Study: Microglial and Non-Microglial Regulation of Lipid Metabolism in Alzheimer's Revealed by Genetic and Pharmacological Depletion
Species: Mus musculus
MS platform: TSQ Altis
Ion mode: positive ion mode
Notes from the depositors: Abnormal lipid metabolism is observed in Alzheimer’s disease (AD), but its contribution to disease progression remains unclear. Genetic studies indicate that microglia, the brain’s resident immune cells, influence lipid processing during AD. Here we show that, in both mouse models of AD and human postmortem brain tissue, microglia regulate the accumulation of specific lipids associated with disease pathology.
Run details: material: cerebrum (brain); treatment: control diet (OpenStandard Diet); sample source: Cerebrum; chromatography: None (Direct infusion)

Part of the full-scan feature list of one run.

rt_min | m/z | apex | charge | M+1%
6.20 | 730.2 | 3.7e5 | - | -
6.20 | 938.4 | 2.7e5 | - | -
6.20 | 677.1 | 2.5e5 | - | -
6.20 | 672.6 | 2.4e5 | - | -
6.21 | 810.2 | 3.6e5 | - | -
6.21 | 854.2 | 3.4e5 | - | -
6.21 | 876.6 | 3.3e5 | - | -
6.21 | 726.3 | 3.1e5 | - | -
6.21 | 603.9 | 2.5e5 | - | -
6.21 | 893.5 | 2.5e5 | - | -
6.23 | 644.7 | 3.0e5 | - | -
6.23 | 621.6 | 2.7e5 | - | -
6.23 | 862.9 | 2.7e5 | - | -
6.23 | 947.2 | 2.6e5 | - | -
6.23 | 946.4 | 2.6e5 | - | -
6.23 | 677.5 | 2.5e5 | - | -
6.24 | 980.7 | 3.3e5 | - | -
6.24 | 855.0 | 3.2e5 | 1 | 74
6.24 | 745.7 | 3.2e5 | - | -
6.24 | 645.2 | 3.1e5 | - | -
6.24 | 609.4 | 2.6e5 | - | -
6.24 | 901.6 | 2.6e5 | - | -
6.24 | 941.3 | 2.5e5 | - | -
6.25 | 828.4 | 3.7e5 | - | -
6.25 | 823.6 | 3.5e5 | - | -
6.25 | 866.1 | 2.9e5 | - | -
6.25 | 886.4 | 2.9e5 | - | -
6.25 | 719.4 | 2.8e5 | - | -
6.25 | 660.6 | 2.6e5 | - | -
6.25 | 867.9 | 2.5e5 | - | -
6.27 | 747.7 | 4.6e5 | - | -
6.27 | 675.9 | 3.5e5 | - | -
6.27 | 713.5 | 3.0e5 | - | -
6.27 | 918.4 | 2.9e5 | - | -
6.27 | 972.1 | 2.9e5 | 1 | 87
6.27 | 974.5 | 2.5e5 | - | -
6.28 | 939.6 | 2.8e5 | - | -
6.28 | 873.8 | 2.6e5 | - | -
6.28 | 636.2 | 2.5e5 | - | -
6.28 | 961.0 | 2.5e5 | - | -
